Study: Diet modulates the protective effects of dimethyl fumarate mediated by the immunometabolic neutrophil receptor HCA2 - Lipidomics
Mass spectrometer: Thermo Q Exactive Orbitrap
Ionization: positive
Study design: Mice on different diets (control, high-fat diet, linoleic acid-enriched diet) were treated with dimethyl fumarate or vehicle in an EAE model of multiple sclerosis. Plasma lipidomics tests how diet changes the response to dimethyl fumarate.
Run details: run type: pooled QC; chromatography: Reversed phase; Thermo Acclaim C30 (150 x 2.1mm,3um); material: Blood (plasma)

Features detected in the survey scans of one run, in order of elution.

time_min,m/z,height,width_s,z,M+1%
8.43,1459.120,2.9e6,14,1,76
8.43,2366.678,2.7e6,36,-,-
8.43,1485.132,2.4e6,18,-,-
8.43,807.695,2.1e6,15,-,-
8.43,1601.118,1.8e6,14,-,-
8.43,594.485,1.3e6,20,-,-
8.48,1535.156,1.2e7,17,1,93
8.48,776.577,1.0e7,17,1,49
8.48,685.561,4.6e6,15,-,-
8.48,703.624,4.4e6,15,-,-
8.48,2050.899,3.7e6,15,-,-
8.48,716.554,2.9e6,17,-,-
8.48,1428.123,2.6e6,15,1,55
8.48,1596.123,2.6e6,17,2,136
8.48,2052.399,2.2e6,15,-,-
8.48,2000.401,2.1e6,15,-,-
8.48,790.577,1.9e6,24,-,-
8.48,800.580,1.7e6,33,-,-
8.48,1640.597,1.3e6,15,-,-
8.48,1653.089,1.1e6,24,-,-
8.48,1962.897,1.1e6,17,-,-
8.48,2406.680,9.0e5,21,-,-
8.55,1660.125,1.3e7,14,1,122
8.55,1557.130,3.8e6,14,-,-
8.55,1410.105,3.7e6,14,-,-
8.55,1534.080,3.6e6,27,-,-
8.55,1648.124,3.3e6,15,-,-
8.55,1630.107,2.0e6,24,-,-
8.55,1598.614,1.5e6,24,-,-
8.61,728.519,8.5e6,14,1,45
8.61,599.502,8.1e6,14,-,-
8.61,802.593,5.1e6,17,1,50
8.61,1632.113,1.2e6,24,-,-
8.65,794.567,7.8e6,17,-,-
8.65,1560.093,7.2e6,10,1,109
8.65,1439.085,4.1e6,13,-,-
8.71,625.517,8.4e6,21,1,53
8.71,1488.093,7.9e6,13,1,73
8.71,841.568,4.9e6,10,-,-
8.71,826.595,3.6e6,13,-,-
8.71,797.586,3.0e6,21,-,-
8.71,793.555,1.3e6,17,-,-
8.77,1977.393,7.8e6,21,-,-
8.77,1586.609,5.3e6,15,1,71
8.77,2344.674,4.9e6,15,-,-
8.77,1520.207,3.8e6,17,1,115
8.77,1184.339,3.1e6,15,-,-
8.77,1606.100,2.8e6,19,-,-
8.83,2345.684,1.3e7,19,-,-
8.83,2367.673,7.4e6,15,-,-
8.83,1575.117,6.9e6,19,2,130
8.83,623.503,6.8e6,15,-,-
8.83,1978.901,6.4e6,15,-,-
8.83,1965.897,5.2e6,15,-,-
8.83,2356.676,4.6e6,15,-,-
8.83,1196.335,2.8e6,21,-,-
8.83,391.529,1.3e6,15,-,-
8.90,1526.128,9.0e6,11,-,-
8.90,1979.401,5.1e6,19,-,-
8.90,575.502,3.9e6,18,1,53
8.90,1599.620,3.0e6,19,2,135
8.90,1989.899,2.1e6,36,-,-
9.02,1490.113,9.0e6,18,1,91
9.02,1932.918,6.3e6,22,-,-
9.02,1501.115,5.3e6,18,1,40
9.02,601.518,3.9e6,33,-,-
9.02,2326.181,3.8e6,36,-,-
9.02,2320.671,2.9e6,22,-,-
9.07,705.588,1.1e7,29,1,36
9.07,1908.908,9.6e6,11,-,-
9.13,1516.931,1.3e7,14,-,-
9.13,2297.176,1.2e7,14,2,158
9.13,1538.608,1.1e7,14,2,279
9.13,2295.675,9.2e6,14,-,-
9.13,379.027,7.2e6,14,-,-
9.13,1527.112,7.1e6,25,2,168
9.13,379.278,5.8e6,14,-,-
9.13,1916.895,5.4e6,14,2,164
9.13,2301.698,4.8e6,18,-,-
9.13,1148.336,2.9e6,14,2,167
9.13,2308.175,2.2e6,25,2,292
9.13,2306.176,2.1e6,18,-,-
9.13,2377.672,1.5e6,18,-,-
9.19,2322.187,1.1e7,18,2,278
9.19,1540.622,9.6e6,18,1,54
9.19,2324.692,8.6e6,29,-,-
9.19,1556.093,7.4e6,26,2,245
9.19,1929.891,7.4e6,15,2,236
9.19,1159.828,6.8e6,15,2,97
9.19,1549.132,5.8e6,22,-,-
9.19,1529.134,5.5e6,18,-,-
9.19,1942.399,4.2e6,43,2,208
9.19,796.521,3.4e6,21,-,-
9.19,1563.622,3.0e6,36,-,-
9.19,2313.191,2.8e6,18,-,-
9.26,770.567,1.4e7,18,1,42
9.26,599.502,1.3e7,14,-,-
9.26,2348.703,1.2e7,15,1,73
9.26,1957.419,1.1e7,11,1,50
9.26,1172.843,9.1e6,18,2,85
